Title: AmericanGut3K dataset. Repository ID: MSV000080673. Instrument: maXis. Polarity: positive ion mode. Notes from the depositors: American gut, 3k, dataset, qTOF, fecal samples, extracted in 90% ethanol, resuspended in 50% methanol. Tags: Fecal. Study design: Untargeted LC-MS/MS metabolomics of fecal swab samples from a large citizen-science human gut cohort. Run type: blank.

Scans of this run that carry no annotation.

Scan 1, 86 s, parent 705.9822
#1 Mz 142.150 Int 72
#2 Mz 311.951 Int 84
#3 Mz 518.012 Int 76
#4 Mz 581.215 Int 76
#5 Mz 602.027 Int 270
#6 Mz 631.741 Int 74
#7 Mz 644.010 Int 999
#8 Mz 645.004 Int 122
#9 Mz 685.969 Int 158
#10 Mz 705.982 Int 452

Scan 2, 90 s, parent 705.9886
#1 Mz 352.944 Int 73
#2 Mz 415.973 Int 98
#3 Mz 467.929 Int 79
#4 Mz 536.815 Int 86
#5 Mz 541.992 Int 70
#6 Mz 581.999 Int 128
#7 Mz 601.242 Int 89
#8 Mz 602.035 Int 107
#9 Mz 644.009 Int 999
#10 Mz 645.023 Int 247

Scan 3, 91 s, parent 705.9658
#1 Mz 86.100 Int 74
#2 Mz 326.256 Int 61
#3 Mz 393.966 Int 90
#4 Mz 434.184 Int 67
#5 Mz 516.436 Int 57
#6 Mz 602.023 Int 147
#7 Mz 636.526 Int 94
#8 Mz 644.013 Int 999
#9 Mz 645.021 Int 108
#10 Mz 685.003 Int 59

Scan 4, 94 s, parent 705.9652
#1 Mz 83.058 Int 72
#2 Mz 102.972 Int 64
#3 Mz 158.961 Int 77
#4 Mz 346.150 Int 59
#5 Mz 375.232 Int 102
#6 Mz 424.830 Int 72
#7 Mz 448.832 Int 64
#8 Mz 539.996 Int 115
#9 Mz 602.024 Int 100
#10 Mz 644.011 Int 999

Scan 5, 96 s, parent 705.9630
#1 Mz 83.023 Int 55
#2 Mz 212.979 Int 47
#3 Mz 581.984 Int 54
#4 Mz 602.026 Int 109
#5 Mz 602.120 Int 55
#6 Mz 639.976 Int 46
#7 Mz 644.010 Int 999
#8 Mz 645.013 Int 181
#9 Mz 646.025 Int 83
#10 Mz 685.972 Int 54

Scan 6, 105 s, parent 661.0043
#1 Mz 248.969 Int 710
#2 Mz 250.959 Int 799
#3 Mz 323.909 Int 577
#4 Mz 373.983 Int 599
#5 Mz 414.813 Int 799
#6 Mz 460.396 Int 732
#7 Mz 498.024 Int 577
#8 Mz 587.902 Int 622
#9 Mz 619.674 Int 799
#10 Mz 641.020 Int 999

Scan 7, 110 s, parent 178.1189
#1 Mz 84.958 Int 82
#2 Mz 91.054 Int 301
#3 Mz 114.973 Int 75
#4 Mz 116.974 Int 82
#5 Mz 119.049 Int 999
#6 Mz 147.001 Int 75
#7 Mz 150.016 Int 123
#8 Mz 153.957 Int 79
#9 Mz 158.968 Int 109
#10 Mz 162.970 Int 86

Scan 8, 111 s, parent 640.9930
#1 Mz 266.989 Int 265
#2 Mz 269.810 Int 242
#3 Mz 333.051 Int 258
#4 Mz 401.755 Int 234
#5 Mz 415.943 Int 234
#6 Mz 433.028 Int 258
#7 Mz 540.044 Int 258
#8 Mz 597.916 Int 211
#9 Mz 602.018 Int 624
#10 Mz 641.002 Int 999

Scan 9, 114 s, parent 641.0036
#1 Mz 331.942 Int 375
#2 Mz 352.942 Int 344
#3 Mz 354.866 Int 359
#4 Mz 476.923 Int 531
#5 Mz 497.996 Int 359
#6 Mz 512.471 Int 359
#7 Mz 517.991 Int 359
#8 Mz 602.012 Int 999
#9 Mz 618.975 Int 422
#10 Mz 622.029 Int 484

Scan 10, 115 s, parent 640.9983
#1 Mz 242.928 Int 446
#2 Mz 267.842 Int 198
#3 Mz 268.920 Int 289
#4 Mz 288.985 Int 363
#5 Mz 309.797 Int 347
#6 Mz 423.257 Int 264
#7 Mz 453.340 Int 289
#8 Mz 518.003 Int 248
#9 Mz 602.023 Int 380
#10 Mz 641.007 Int 999

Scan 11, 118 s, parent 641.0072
#1 Mz 267.944 Int 239
#2 Mz 375.934 Int 270
#3 Mz 396.872 Int 260
#4 Mz 416.821 Int 229
#5 Mz 417.794 Int 281
#6 Mz 424.893 Int 312
#7 Mz 450.826 Int 239
#8 Mz 559.940 Int 239
#9 Mz 602.026 Int 999
#10 Mz 641.003 Int 562

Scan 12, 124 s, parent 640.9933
#1 Mz 245.931 Int 264
#2 Mz 287.943 Int 310
#3 Mz 336.157 Int 287
#4 Mz 353.791 Int 264
#5 Mz 423.760 Int 253
#6 Mz 439.188 Int 287
#7 Mz 489.014 Int 253
#8 Mz 539.975 Int 287
#9 Mz 602.030 Int 999
#10 Mz 616.777 Int 344

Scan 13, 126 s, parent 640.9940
#1 Mz 149.951 Int 314
#2 Mz 185.957 Int 333
#3 Mz 280.801 Int 257
#4 Mz 369.790 Int 276
#5 Mz 513.061 Int 323
#6 Mz 535.883 Int 304
#7 Mz 554.751 Int 352
#8 Mz 569.675 Int 314
#9 Mz 602.023 Int 999
#10 Mz 603.029 Int 380

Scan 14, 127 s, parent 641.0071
#1 Mz 229.807 Int 231
#2 Mz 331.949 Int 196
#3 Mz 373.954 Int 225
#4 Mz 485.104 Int 150
#5 Mz 486.511 Int 167
#6 Mz 501.915 Int 167
#7 Mz 561.758 Int 179
#8 Mz 562.012 Int 150
#9 Mz 602.025 Int 283
#10 Mz 640.998 Int 999

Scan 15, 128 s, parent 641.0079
#1 Mz 159.983 Int 363
#2 Mz 345.851 Int 379
#3 Mz 397.407 Int 379
#4 Mz 436.012 Int 379
#5 Mz 455.964 Int 379
#6 Mz 460.999 Int 620
#7 Mz 478.023 Int 394
#8 Mz 550.870 Int 424
#9 Mz 602.024 Int 651
#10 Mz 641.005 Int 999

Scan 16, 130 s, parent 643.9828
#1 Mz 267.935 Int 171
#2 Mz 277.055 Int 198
#3 Mz 377.912 Int 208
#4 Mz 497.999 Int 160
#5 Mz 517.468 Int 267
#6 Mz 590.515 Int 176
#7 Mz 601.961 Int 192
#8 Mz 602.027 Int 422
#9 Mz 641.003 Int 999
#10 Mz 641.514 Int 433

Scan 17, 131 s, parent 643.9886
#1 Mz 190.974 Int 330
#2 Mz 310.799 Int 195
#3 Mz 407.247 Int 255
#4 Mz 541.995 Int 240
#5 Mz 559.405 Int 240
#6 Mz 602.034 Int 240
#7 Mz 641.000 Int 999
#8 Mz 641.448 Int 218
#9 Mz 641.504 Int 556
#10 Mz 642.003 Int 225

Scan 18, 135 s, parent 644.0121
#1 Mz 265.969 Int 38
#2 Mz 306.074 Int 47
#3 Mz 331.967 Int 41
#4 Mz 539.992 Int 39
#5 Mz 541.014 Int 62
#6 Mz 602.022 Int 171
#7 Mz 641.007 Int 175
#8 Mz 641.508 Int 61
#9 Mz 642.010 Int 62
#10 Mz 644.009 Int 999

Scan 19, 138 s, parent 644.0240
#1 Mz 385.833 Int 411
#2 Mz 435.983 Int 399
#3 Mz 464.074 Int 388
#4 Mz 562.007 Int 529
#5 Mz 602.022 Int 999
#6 Mz 622.029 Int 435
#7 Mz 640.995 Int 728
#8 Mz 641.044 Int 470
#9 Mz 641.486 Int 411
#10 Mz 641.516 Int 517

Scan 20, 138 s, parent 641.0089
#1 Mz 248.920 Int 245
#2 Mz 288.192 Int 245
#3 Mz 504.386 Int 210
#4 Mz 581.539 Int 219
#5 Mz 582.024 Int 280
#6 Mz 586.949 Int 350
#7 Mz 602.022 Int 999
#8 Mz 602.366 Int 280
#9 Mz 605.057 Int 228
#10 Mz 641.007 Int 894

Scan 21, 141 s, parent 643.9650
#1 Mz 246.919 Int 175
#2 Mz 298.853 Int 182
#3 Mz 554.871 Int 189
#4 Mz 602.013 Int 447
#5 Mz 618.810 Int 182
#6 Mz 619.991 Int 231
#7 Mz 622.032 Int 196
#8 Mz 641.003 Int 999
#9 Mz 641.513 Int 217
#10 Mz 641.999 Int 182

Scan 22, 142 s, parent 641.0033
#1 Mz 302.885 Int 214
#2 Mz 342.880 Int 223
#3 Mz 368.166 Int 339
#4 Mz 385.840 Int 223
#5 Mz 482.815 Int 214
#6 Mz 525.113 Int 259
#7 Mz 535.957 Int 330
#8 Mz 542.001 Int 357
#9 Mz 602.015 Int 580
#10 Mz 641.003 Int 999

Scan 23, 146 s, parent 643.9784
#1 Mz 202.067 Int 576
#2 Mz 211.903 Int 559
#3 Mz 348.994 Int 576
#4 Mz 462.110 Int 559
#5 Mz 472.106 Int 474
#6 Mz 499.992 Int 559
#7 Mz 514.918 Int 440
#8 Mz 602.029 Int 542
#9 Mz 641.007 Int 643
#10 Mz 641.528 Int 999

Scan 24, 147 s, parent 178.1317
#1 Mz 91.053 Int 330
#2 Mz 113.984 Int 230
#3 Mz 119.048 Int 999
#4 Mz 120.051 Int 410
#5 Mz 131.049 Int 180
#6 Mz 175.117 Int 340

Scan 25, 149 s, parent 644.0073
#1 Mz 411.497 Int 44
#2 Mz 457.048 Int 49
#3 Mz 582.022 Int 77
#4 Mz 582.242 Int 43
#5 Mz 602.023 Int 262
#6 Mz 603.018 Int 55
#7 Mz 641.002 Int 237
#8 Mz 641.049 Int 64
#9 Mz 641.513 Int 271
#10 Mz 644.010 Int 999

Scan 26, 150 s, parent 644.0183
#1 Mz 292.920 Int 59
#2 Mz 321.809 Int 59
#3 Mz 429.717 Int 82
#4 Mz 562.014 Int 127
#5 Mz 573.441 Int 82
#6 Mz 581.840 Int 75
#7 Mz 591.020 Int 73
#8 Mz 602.025 Int 127
#9 Mz 641.009 Int 164
#10 Mz 644.010 Int 999

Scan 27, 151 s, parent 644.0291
#1 Mz 184.071 Int 149
#2 Mz 358.758 Int 155
#3 Mz 496.812 Int 149
#4 Mz 503.139 Int 155
#5 Mz 521.997 Int 149
#6 Mz 567.873 Int 160
#7 Mz 582.014 Int 155
#8 Mz 602.020 Int 414
#9 Mz 640.999 Int 999
#10 Mz 641.508 Int 370

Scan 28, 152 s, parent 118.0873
#1 Mz 107.024 Int 110
#2 Mz 118.086 Int 999

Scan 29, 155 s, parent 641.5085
#1 Mz 262.929 Int 605
#2 Mz 373.967 Int 841
#3 Mz 402.825 Int 657
#4 Mz 469.980 Int 736
#5 Mz 485.972 Int 947
#6 Mz 520.869 Int 631
#7 Mz 525.562 Int 867
#8 Mz 602.013 Int 999
#9 Mz 609.965 Int 578
#10 Mz 637.965 Int 657

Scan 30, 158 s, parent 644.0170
#1 Mz 143.091 Int 51
#2 Mz 247.979 Int 58
#3 Mz 290.946 Int 53
#4 Mz 494.744 Int 55
#5 Mz 602.017 Int 109
#6 Mz 603.007 Int 63
#7 Mz 640.997 Int 180
#8 Mz 641.493 Int 61
#9 Mz 641.525 Int 53
#10 Mz 644.008 Int 999

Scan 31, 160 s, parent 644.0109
#1 Mz 287.986 Int 67
#2 Mz 318.983 Int 67
#3 Mz 347.141 Int 91
#4 Mz 369.861 Int 65
#5 Mz 401.477 Int 65
#6 Mz 602.030 Int 187
#7 Mz 639.975 Int 67
#8 Mz 640.999 Int 480
#9 Mz 642.002 Int 65
#10 Mz 644.008 Int 999

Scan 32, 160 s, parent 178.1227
#1 Mz 91.049 Int 67
#2 Mz 119.047 Int 168
#3 Mz 136.074 Int 65
#4 Mz 178.124 Int 999

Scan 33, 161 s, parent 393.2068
#1 Mz 193.969 Int 54
#2 Mz 227.201 Int 45
#3 Mz 269.943 Int 78
#4 Mz 270.894 Int 43
#5 Mz 298.708 Int 48
#6 Mz 315.910 Int 43
#7 Mz 349.002 Int 48
#8 Mz 360.058 Int 56
#9 Mz 364.950 Int 45
#10 Mz 393.210 Int 999

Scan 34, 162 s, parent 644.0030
#1 Mz 255.251 Int 202
#2 Mz 267.934 Int 172
#3 Mz 290.930 Int 136
#4 Mz 292.868 Int 136
#5 Mz 304.889 Int 162
#6 Mz 520.004 Int 131
#7 Mz 561.015 Int 146
#8 Mz 613.317 Int 141
#9 Mz 641.000 Int 999
#10 Mz 641.513 Int 237

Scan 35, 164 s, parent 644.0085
#1 Mz 173.968 Int 85
#2 Mz 242.950 Int 96
#3 Mz 507.132 Int 85
#4 Mz 588.240 Int 101
#5 Mz 602.021 Int 251
#6 Mz 603.023 Int 93
#7 Mz 630.982 Int 90
#8 Mz 639.346 Int 85
#9 Mz 641.016 Int 281
#10 Mz 644.013 Int 999

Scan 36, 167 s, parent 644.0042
#1 Mz 320.851 Int 92
#2 Mz 384.823 Int 109
#3 Mz 406.749 Int 118
#4 Mz 470.774 Int 95
#5 Mz 540.004 Int 121
#6 Mz 601.991 Int 112
#7 Mz 602.027 Int 124
#8 Mz 641.008 Int 370
#9 Mz 642.439 Int 95
#10 Mz 644.011 Int 999

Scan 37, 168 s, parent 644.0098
#1 Mz 127.048 Int 45
#2 Mz 204.984 Int 44
#3 Mz 212.916 Int 37
#4 Mz 233.883 Int 36
#5 Mz 312.054 Int 39
#6 Mz 411.092 Int 41
#7 Mz 540.086 Int 51
#8 Mz 602.019 Int 126
#9 Mz 641.009 Int 251
#10 Mz 644.013 Int 999

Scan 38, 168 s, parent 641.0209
#1 Mz 82.946 Int 395
#2 Mz 245.116 Int 432
#3 Mz 341.047 Int 469
#4 Mz 438.975 Int 333
#5 Mz 489.053 Int 456
#6 Mz 491.773 Int 333
#7 Mz 529.065 Int 456
#8 Mz 602.028 Int 999
#9 Mz 604.023 Int 407
#10 Mz 622.028 Int 358

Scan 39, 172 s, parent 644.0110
#1 Mz 331.958 Int 77
#2 Mz 399.245 Int 85
#3 Mz 435.035 Int 80
#4 Mz 581.996 Int 83
#5 Mz 602.031 Int 430
#6 Mz 603.026 Int 102
#7 Mz 640.978 Int 108
#8 Mz 641.016 Int 131
#9 Mz 641.522 Int 134
#10 Mz 644.012 Int 999

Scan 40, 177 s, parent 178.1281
#1 Mz 91.055 Int 774
#2 Mz 97.995 Int 449
#3 Mz 119.050 Int 999
#4 Mz 167.027 Int 400

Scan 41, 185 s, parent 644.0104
#1 Mz 167.940 Int 124
#2 Mz 312.918 Int 110
#3 Mz 434.929 Int 127
#4 Mz 476.067 Int 96
#5 Mz 507.284 Int 96
#6 Mz 579.051 Int 141
#7 Mz 602.022 Int 134
#8 Mz 639.434 Int 96
#9 Mz 641.003 Int 158
#10 Mz 644.011 Int 999

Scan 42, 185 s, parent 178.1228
#1 Mz 85.066 Int 85
#2 Mz 91.052 Int 127
#3 Mz 95.016 Int 110
#4 Mz 98.980 Int 82
#5 Mz 107.079 Int 105
#6 Mz 119.048 Int 484
#7 Mz 128.951 Int 82
#8 Mz 132.961 Int 85
#9 Mz 146.958 Int 76
#10 Mz 178.124 Int 999

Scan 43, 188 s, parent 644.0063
#1 Mz 178.099 Int 72
#2 Mz 212.916 Int 80
#3 Mz 286.878 Int 61
#4 Mz 382.873 Int 57
#5 Mz 511.391 Int 61
#6 Mz 520.970 Int 61
#7 Mz 577.986 Int 78
#8 Mz 602.012 Int 114
#9 Mz 641.002 Int 177
#10 Mz 644.013 Int 999

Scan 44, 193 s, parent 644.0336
#1 Mz 136.977 Int 154
#2 Mz 218.892 Int 154
#3 Mz 229.935 Int 176
#4 Mz 485.515 Int 159
#5 Mz 490.967 Int 214
#6 Mz 517.985 Int 165
#7 Mz 581.245 Int 170
#8 Mz 585.017 Int 154
#9 Mz 641.006 Int 999
#10 Mz 641.518 Int 198

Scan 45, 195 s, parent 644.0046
#1 Mz 140.996 Int 81
#2 Mz 228.864 Int 66
#3 Mz 293.000 Int 74
#4 Mz 428.904 Int 76
#5 Mz 602.004 Int 74
#6 Mz 602.041 Int 111
#7 Mz 629.082 Int 76
#8 Mz 641.002 Int 386
#9 Mz 642.020 Int 106
#10 Mz 644.011 Int 999

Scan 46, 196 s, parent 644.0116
#1 Mz 290.948 Int 74
#2 Mz 412.140 Int 67
#3 Mz 440.924 Int 67
#4 Mz 476.798 Int 149
#5 Mz 562.992 Int 67
#6 Mz 578.155 Int 69
#7 Mz 602.011 Int 183
#8 Mz 604.043 Int 71
#9 Mz 641.005 Int 198
#10 Mz 644.005 Int 999

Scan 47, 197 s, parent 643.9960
#1 Mz 280.861 Int 356
#2 Mz 320.936 Int 390
#3 Mz 369.970 Int 425
#4 Mz 420.453 Int 425
#5 Mz 456.975 Int 608
#6 Mz 523.109 Int 390
#7 Mz 540.001 Int 322
#8 Mz 562.488 Int 356
#9 Mz 622.042 Int 367
#10 Mz 640.997 Int 999

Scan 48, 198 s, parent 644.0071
#1 Mz 245.094 Int 115
#2 Mz 252.931 Int 63
#3 Mz 259.054 Int 91
#4 Mz 501.992 Int 77
#5 Mz 518.015 Int 75
#6 Mz 534.380 Int 61
#7 Mz 583.021 Int 63
#8 Mz 640.996 Int 323
#9 Mz 641.047 Int 117
#10 Mz 644.009 Int 999

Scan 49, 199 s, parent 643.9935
#1 Mz 175.034 Int 289
#2 Mz 312.847 Int 261
#3 Mz 391.776 Int 327
#4 Mz 491.985 Int 280
#5 Mz 517.994 Int 336
#6 Mz 600.740 Int 289
#7 Mz 607.671 Int 299
#8 Mz 641.007 Int 999
#9 Mz 641.512 Int 485
#10 Mz 642.021 Int 299

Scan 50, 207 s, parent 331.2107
#1 Mz 124.993 Int 114
#2 Mz 145.079 Int 85
#3 Mz 163.999 Int 85
#4 Mz 211.093 Int 82
#5 Mz 218.930 Int 114
#6 Mz 227.997 Int 91
#7 Mz 235.164 Int 131
#8 Mz 240.941 Int 85
#9 Mz 329.177 Int 127
#10 Mz 331.207 Int 999

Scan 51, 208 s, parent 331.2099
#1 Mz 80.947 Int 52
#2 Mz 147.052 Int 37
#3 Mz 168.043 Int 36
#4 Mz 174.102 Int 39
#5 Mz 221.989 Int 47
#6 Mz 314.112 Int 40
#7 Mz 322.940 Int 42
#8 Mz 329.187 Int 130
#9 Mz 329.237 Int 39
#10 Mz 331.208 Int 999

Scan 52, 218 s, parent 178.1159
#1 Mz 116.005 Int 198
#2 Mz 119.048 Int 999
#3 Mz 125.970 Int 340
#4 Mz 131.032 Int 505
#5 Mz 136.882 Int 187
#6 Mz 150.014 Int 198
#7 Mz 155.972 Int 296

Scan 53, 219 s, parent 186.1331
#1 Mz 99.063 Int 127
#2 Mz 105.937 Int 98
#3 Mz 127.062 Int 98
#4 Mz 127.094 Int 211
#5 Mz 128.100 Int 124
#6 Mz 145.106 Int 124
#7 Mz 163.115 Int 999
#8 Mz 163.941 Int 101
#9 Mz 181.124 Int 166
#10 Mz 186.130 Int 220

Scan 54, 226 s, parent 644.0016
#1 Mz 186.017 Int 591
#2 Mz 231.049 Int 908
#3 Mz 327.054 Int 613
#4 Mz 388.874 Int 840
#5 Mz 565.113 Int 682
#6 Mz 598.959 Int 613
#7 Mz 602.032 Int 908
#8 Mz 636.302 Int 750
#9 Mz 641.005 Int 999
#10 Mz 642.111 Int 682

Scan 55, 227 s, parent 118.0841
#1 Mz 76.039 Int 34
#2 Mz 115.047 Int 39
#3 Mz 118.087 Int 999

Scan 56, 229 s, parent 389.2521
#1 Mz 126.095 Int 63
#2 Mz 232.909 Int 75
#3 Mz 248.922 Int 53
#4 Mz 283.093 Int 53
#5 Mz 310.202 Int 88
#6 Mz 316.804 Int 69
#7 Mz 327.120 Int 53
#8 Mz 366.997 Int 73
#9 Mz 381.195 Int 100
#10 Mz 389.249 Int 999

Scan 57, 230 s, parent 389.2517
#1 Mz 183.063 Int 54
#2 Mz 213.964 Int 47
#3 Mz 262.955 Int 42
#4 Mz 284.932 Int 47
#5 Mz 320.386 Int 42
#6 Mz 353.172 Int 44
#7 Mz 364.998 Int 51
#8 Mz 367.731 Int 44
#9 Mz 387.174 Int 45
#10 Mz 389.252 Int 999

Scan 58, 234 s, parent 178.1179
#1 Mz 74.932 Int 396
#2 Mz 91.056 Int 431
#3 Mz 119.051 Int 999
#4 Mz 120.047 Int 879
#5 Mz 140.998 Int 362
#6 Mz 148.977 Int 448
#7 Mz 162.994 Int 396
#8 Mz 167.023 Int 586

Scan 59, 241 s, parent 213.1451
#1 Mz 84.961 Int 67
#2 Mz 149.939 Int 158
#3 Mz 158.027 Int 137
#4 Mz 159.011 Int 70
#5 Mz 177.122 Int 76
#6 Mz 185.082 Int 58
#7 Mz 195.120 Int 67
#8 Mz 213.146 Int 999

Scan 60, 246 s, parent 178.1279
#1 Mz 91.053 Int 777
#2 Mz 107.063 Int 777
#3 Mz 119.049 Int 971
#4 Mz 132.011 Int 999
#5 Mz 133.087 Int 916
#6 Mz 159.004 Int 444
#7 Mz 172.947 Int 832

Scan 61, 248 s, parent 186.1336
#1 Mz 97.032 Int 85
#2 Mz 107.053 Int 72
#3 Mz 127.094 Int 290
#4 Mz 145.101 Int 367
#5 Mz 163.115 Int 999
#6 Mz 165.122 Int 85
#7 Mz 172.955 Int 67
#8 Mz 177.010 Int 75
#9 Mz 181.124 Int 242
#10 Mz 186.133 Int 270

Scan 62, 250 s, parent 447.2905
#1 Mz 108.016 Int 82
#2 Mz 159.936 Int 116
#3 Mz 167.022 Int 75
#4 Mz 216.040 Int 109
#5 Mz 265.142 Int 92
#6 Mz 299.085 Int 82
#7 Mz 403.059 Int 109
#8 Mz 409.497 Int 112
#9 Mz 445.241 Int 78
#10 Mz 447.296 Int 999

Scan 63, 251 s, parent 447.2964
#1 Mz 97.991 Int 50
#2 Mz 163.083 Int 43
#3 Mz 169.912 Int 42
#4 Mz 272.125 Int 47
#5 Mz 351.077 Int 59
#6 Mz 367.785 Int 51
#7 Mz 381.965 Int 45
#8 Mz 386.920 Int 37
#9 Mz 427.077 Int 39
#10 Mz 447.295 Int 999

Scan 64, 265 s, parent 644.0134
#1 Mz 197.038 Int 100
#2 Mz 310.911 Int 73
#3 Mz 459.053 Int 92
#4 Mz 511.908 Int 132
#5 Mz 555.816 Int 105
#6 Mz 596.976 Int 83
#7 Mz 599.252 Int 75
#8 Mz 639.997 Int 75
#9 Mz 641.005 Int 151
#10 Mz 644.010 Int 999

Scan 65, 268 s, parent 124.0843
#1 Mz 82.071 Int 63
#2 Mz 109.942 Int 47
#3 Mz 114.963 Int 63
#4 Mz 116.972 Int 69
#5 Mz 120.980 Int 66
#6 Mz 124.087 Int 999

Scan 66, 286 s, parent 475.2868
#1 Mz 101.073 Int 67
#2 Mz 212.116 Int 122
#3 Mz 219.149 Int 99
#4 Mz 293.841 Int 74
#5 Mz 355.241 Int 80
#6 Mz 412.201 Int 77
#7 Mz 457.027 Int 83
#8 Mz 473.208 Int 90
#9 Mz 473.419 Int 99
#10 Mz 475.292 Int 999

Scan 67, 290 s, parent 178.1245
#1 Mz 74.929 Int 73
#2 Mz 91.056 Int 63
#3 Mz 116.072 Int 81
#4 Mz 134.016 Int 76
#5 Mz 148.094 Int 81
#6 Mz 150.026 Int 55
#7 Mz 153.959 Int 68
#8 Mz 158.960 Int 71
#9 Mz 159.047 Int 71
#10 Mz 178.122 Int 999

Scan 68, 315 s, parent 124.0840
#1 Mz 84.046 Int 60
#2 Mz 90.948 Int 50
#3 Mz 117.957 Int 52
#4 Mz 124.086 Int 999

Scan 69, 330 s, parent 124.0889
#1 Mz 84.963 Int 51
#2 Mz 113.968 Int 59
#3 Mz 124.087 Int 999

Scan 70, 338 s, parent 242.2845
#1 Mz 109.090 Int 92
#2 Mz 149.986 Int 46
#3 Mz 159.006 Int 95
#4 Mz 172.123 Int 75
#5 Mz 237.082 Int 69
#6 Mz 242.286 Int 999

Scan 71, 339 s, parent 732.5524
#1 Mz 117.090 Int 195
#2 Mz 177.137 Int 375
#3 Mz 217.181 Int 219
#4 Mz 383.048 Int 226
#5 Mz 420.882 Int 219
#6 Mz 453.100 Int 211
#7 Mz 568.032 Int 219
#8 Mz 614.377 Int 211
#9 Mz 730.373 Int 219
#10 Mz 732.544 Int 999

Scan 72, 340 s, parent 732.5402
#1 Mz 177.161 Int 550
#2 Mz 205.112 Int 428
#3 Mz 233.178 Int 510
#4 Mz 381.197 Int 999
#5 Mz 411.139 Int 489
#6 Mz 416.167 Int 530
#7 Mz 420.075 Int 632
#8 Mz 457.075 Int 469
#9 Mz 693.012 Int 449
#10 Mz 715.529 Int 469

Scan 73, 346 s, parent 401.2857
#1 Mz 140.992 Int 120
#2 Mz 253.963 Int 100
#3 Mz 313.194 Int 110
#4 Mz 331.954 Int 114
#5 Mz 346.993 Int 150
#6 Mz 351.281 Int 124
#7 Mz 358.792 Int 137
#8 Mz 376.994 Int 130
#9 Mz 399.250 Int 227
#10 Mz 401.291 Int 999

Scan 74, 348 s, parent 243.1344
#1 Mz 140.995 Int 529
#2 Mz 149.132 Int 529
#3 Mz 160.010 Int 588
#4 Mz 172.949 Int 764
#5 Mz 178.985 Int 999
#6 Mz 179.082 Int 529
#7 Mz 240.845 Int 529

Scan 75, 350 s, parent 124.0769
#1 Mz 81.070 Int 999
#2 Mz 84.043 Int 937
#3 Mz 102.956 Int 780
#4 Mz 107.060 Int 625

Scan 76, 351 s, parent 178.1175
#1 Mz 91.058 Int 255
#2 Mz 114.951 Int 372
#3 Mz 119.048 Int 999
#4 Mz 125.960 Int 206
#5 Mz 138.077 Int 225
#6 Mz 159.968 Int 235

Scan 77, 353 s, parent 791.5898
#1 Mz 116.918 Int 392
#2 Mz 117.905 Int 392
#3 Mz 176.135 Int 535
#4 Mz 202.112 Int 392
#5 Mz 445.280 Int 500
#6 Mz 455.124 Int 464
#7 Mz 476.840 Int 571
#8 Mz 569.813 Int 392
#9 Mz 643.957 Int 553
#10 Mz 791.597 Int 999

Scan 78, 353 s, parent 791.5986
#1 Mz 117.091 Int 731
#2 Mz 175.133 Int 692
#3 Mz 358.880 Int 333
#4 Mz 369.887 Int 436
#5 Mz 561.359 Int 333
#6 Mz 599.410 Int 359
#7 Mz 697.525 Int 346
#8 Mz 723.022 Int 346
#9 Mz 741.919 Int 448
#10 Mz 791.600 Int 999

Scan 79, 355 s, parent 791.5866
#1 Mz 99.079 Int 581
#2 Mz 117.093 Int 999
#3 Mz 168.035 Int 377
#4 Mz 273.184 Int 408
#5 Mz 381.880 Int 285
#6 Mz 401.820 Int 398
#7 Mz 511.962 Int 336
#8 Mz 588.322 Int 387
#9 Mz 631.616 Int 357
#10 Mz 791.582 Int 948

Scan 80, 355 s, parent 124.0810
#1 Mz 98.940 Int 500
#2 Mz 107.061 Int 695
#3 Mz 113.965 Int 521
#4 Mz 119.910 Int 999

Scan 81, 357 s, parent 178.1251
#1 Mz 74.930 Int 69
#2 Mz 92.057 Int 69
#3 Mz 109.967 Int 36
#4 Mz 114.972 Int 67
#5 Mz 119.050 Int 174
#6 Mz 178.123 Int 999

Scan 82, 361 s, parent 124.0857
#1 Mz 123.010 Int 77
#2 Mz 123.094 Int 120
#3 Mz 123.964 Int 53
#4 Mz 124.042 Int 55
#5 Mz 124.088 Int 999

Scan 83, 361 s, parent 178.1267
#1 Mz 108.975 Int 71
#2 Mz 119.050 Int 154
#3 Mz 139.085 Int 60
#4 Mz 153.935 Int 68
#5 Mz 178.124 Int 999

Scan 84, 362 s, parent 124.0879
#1 Mz 83.063 Int 32
#2 Mz 99.950 Int 49
#3 Mz 107.061 Int 37
#4 Mz 115.963 Int 34
#5 Mz 124.087 Int 999

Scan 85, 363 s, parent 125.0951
#1 Mz 88.753 Int 999
#2 Mz 114.329 Int 799

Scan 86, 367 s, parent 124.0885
#1 Mz 84.958 Int 38
#2 Mz 97.077 Int 47
#3 Mz 114.967 Int 35
#4 Mz 124.087 Int 999

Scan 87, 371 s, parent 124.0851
#1 Mz 124.040 Int 188
#2 Mz 124.087 Int 999

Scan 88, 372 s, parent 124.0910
#1 Mz 123.090 Int 262
#2 Mz 124.038 Int 239
#3 Mz 124.086 Int 999

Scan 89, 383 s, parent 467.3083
#1 Mz 175.131 Int 163
#2 Mz 186.123 Int 105
#3 Mz 258.077 Int 70
#4 Mz 329.277 Int 73
#5 Mz 404.243 Int 73
#6 Mz 413.264 Int 67
#7 Mz 423.236 Int 96
#8 Mz 434.810 Int 67
#9 Mz 465.335 Int 81
#10 Mz 467.308 Int 999

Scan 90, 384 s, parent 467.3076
#1 Mz 99.083 Int 70
#2 Mz 117.089 Int 70
#3 Mz 169.090 Int 72
#4 Mz 199.063 Int 70
#5 Mz 346.163 Int 102
#6 Mz 405.275 Int 86
#7 Mz 407.238 Int 100
#8 Mz 458.859 Int 107
#9 Mz 465.282 Int 114
#10 Mz 467.308 Int 999

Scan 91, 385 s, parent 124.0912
#1 Mz 83.066 Int 999

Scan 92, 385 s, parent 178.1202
#1 Mz 91.054 Int 79
#2 Mz 119.050 Int 131
#3 Mz 125.953 Int 79
#4 Mz 134.075 Int 54
#5 Mz 140.999 Int 60
#6 Mz 159.949 Int 84
#7 Mz 178.123 Int 999

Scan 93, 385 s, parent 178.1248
#1 Mz 119.048 Int 310
#2 Mz 136.086 Int 145
#3 Mz 137.067 Int 54
#4 Mz 178.123 Int 999

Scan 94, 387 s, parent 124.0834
#1 Mz 83.061 Int 120
#2 Mz 124.087 Int 999

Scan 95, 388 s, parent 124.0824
#1 Mz 123.090 Int 61
#2 Mz 124.087 Int 999

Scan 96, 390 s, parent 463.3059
#1 Mz 191.015 Int 53
#2 Mz 191.181 Int 63
#3 Mz 213.044 Int 55
#4 Mz 225.052 Int 58
#5 Mz 263.934 Int 58
#6 Mz 281.052 Int 50
#7 Mz 288.126 Int 103
#8 Mz 294.129 Int 73
#9 Mz 299.055 Int 48
#10 Mz 463.304 Int 999

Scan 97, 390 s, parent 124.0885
#1 Mz 83.061 Int 50
#2 Mz 84.046 Int 54
#3 Mz 108.065 Int 46
#4 Mz 124.088 Int 999

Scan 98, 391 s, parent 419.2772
#1 Mz 86.096 Int 68
#2 Mz 99.989 Int 59
#3 Mz 169.079 Int 80
#4 Mz 179.992 Int 74
#5 Mz 207.100 Int 59
#6 Mz 219.071 Int 77
#7 Mz 294.140 Int 65
#8 Mz 307.065 Int 80
#9 Mz 383.269 Int 68
#10 Mz 419.279 Int 999

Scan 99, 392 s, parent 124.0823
#1 Mz 123.092 Int 133
#2 Mz 124.039 Int 52
#3 Mz 124.087 Int 999

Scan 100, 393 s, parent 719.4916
#1 Mz 101.070 Int 90
#2 Mz 157.125 Int 146
#3 Mz 243.007 Int 76
#4 Mz 290.242 Int 98
#5 Mz 291.215 Int 93
#6 Mz 323.931 Int 65
#7 Mz 378.984 Int 81
#8 Mz 408.246 Int 76
#9 Mz 537.030 Int 76
#10 Mz 719.489 Int 999

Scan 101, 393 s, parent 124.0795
#1 Mz 84.046 Int 999

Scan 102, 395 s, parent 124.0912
#1 Mz 110.082 Int 46
#2 Mz 124.088 Int 999

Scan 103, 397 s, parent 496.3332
#1 Mz 117.090 Int 63
#2 Mz 145.020 Int 65
#3 Mz 175.130 Int 82
#4 Mz 186.125 Int 63
#5 Mz 323.225 Int 75
#6 Mz 371.238 Int 67
#7 Mz 389.266 Int 70
#8 Mz 481.364 Int 65
#9 Mz 493.837 Int 77
#10 Mz 496.328 Int 999

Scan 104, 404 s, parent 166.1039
#1 Mz 80.953 Int 150
#2 Mz 120.079 Int 155
#3 Mz 124.086 Int 999
#4 Mz 125.083 Int 122
#5 Mz 125.859 Int 89
#6 Mz 148.088 Int 99

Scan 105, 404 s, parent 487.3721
#1 Mz 109.103 Int 864
#2 Mz 115.079 Int 810
#3 Mz 137.002 Int 945
#4 Mz 283.224 Int 756
#5 Mz 284.731 Int 891
#6 Mz 367.266 Int 837
#7 Mz 462.217 Int 837
#8 Mz 467.060 Int 864
#9 Mz 484.320 Int 621
#10 Mz 485.427 Int 999

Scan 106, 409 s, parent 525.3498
#1 Mz 89.059 Int 90
#2 Mz 133.089 Int 87
#3 Mz 177.116 Int 97
#4 Mz 327.235 Int 61
#5 Mz 356.291 Int 68
#6 Mz 475.748 Int 63
#7 Mz 509.410 Int 112
#8 Mz 510.414 Int 70
#9 Mz 514.419 Int 68
#10 Mz 525.348 Int 999

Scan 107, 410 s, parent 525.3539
#1 Mz 81.030 Int 51
#2 Mz 119.097 Int 49
#3 Mz 134.088 Int 81
#4 Mz 177.113 Int 51
#5 Mz 255.145 Int 68
#6 Mz 292.140 Int 55
#7 Mz 316.292 Int 57
#8 Mz 327.198 Int 77
#9 Mz 509.409 Int 91
#10 Mz 525.354 Int 999

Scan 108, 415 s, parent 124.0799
#1 Mz 78.037 Int 883
#2 Mz 83.058 Int 999

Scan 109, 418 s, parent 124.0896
#1 Mz 83.060 Int 53
#2 Mz 124.087 Int 999

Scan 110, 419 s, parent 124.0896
#1 Mz 113.963 Int 21
#2 Mz 124.087 Int 999

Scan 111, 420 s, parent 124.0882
#1 Mz 83.057 Int 45
#2 Mz 90.951 Int 48
#3 Mz 124.087 Int 999

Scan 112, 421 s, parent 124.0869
#1 Mz 107.062 Int 31
#2 Mz 124.087 Int 999

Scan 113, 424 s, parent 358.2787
#1 Mz 95.089 Int 345
#2 Mz 109.099 Int 220
#3 Mz 115.054 Int 161
#4 Mz 119.084 Int 262
#5 Mz 120.088 Int 172
#6 Mz 133.103 Int 327
#7 Mz 147.118 Int 357
#8 Mz 261.186 Int 369
#9 Mz 277.230 Int 196
#10 Mz 358.279 Int 999

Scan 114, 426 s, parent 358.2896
#1 Mz 95.080 Int 466
#2 Mz 101.060 Int 682
#3 Mz 107.086 Int 566
#4 Mz 133.088 Int 466
#5 Mz 147.119 Int 999
#6 Mz 187.147 Int 483
#7 Mz 201.164 Int 483
#8 Mz 207.144 Int 633
#9 Mz 247.168 Int 983
#10 Mz 333.310 Int 699

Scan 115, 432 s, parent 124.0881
#1 Mz 83.062 Int 12
#2 Mz 124.087 Int 999

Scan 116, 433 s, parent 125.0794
#1 Mz 84.047 Int 999
#2 Mz 113.038 Int 666

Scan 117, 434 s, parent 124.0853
#1 Mz 123.092 Int 116
#2 Mz 124.039 Int 41
#3 Mz 124.086 Int 999

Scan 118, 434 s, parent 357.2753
#1 Mz 121.103 Int 595
#2 Mz 133.104 Int 525
#3 Mz 147.118 Int 666
#4 Mz 175.148 Int 575
#5 Mz 193.121 Int 504
#6 Mz 221.158 Int 999
#7 Mz 332.306 Int 484
#8 Mz 338.342 Int 969
#9 Mz 339.263 Int 666
#10 Mz 339.354 Int 666
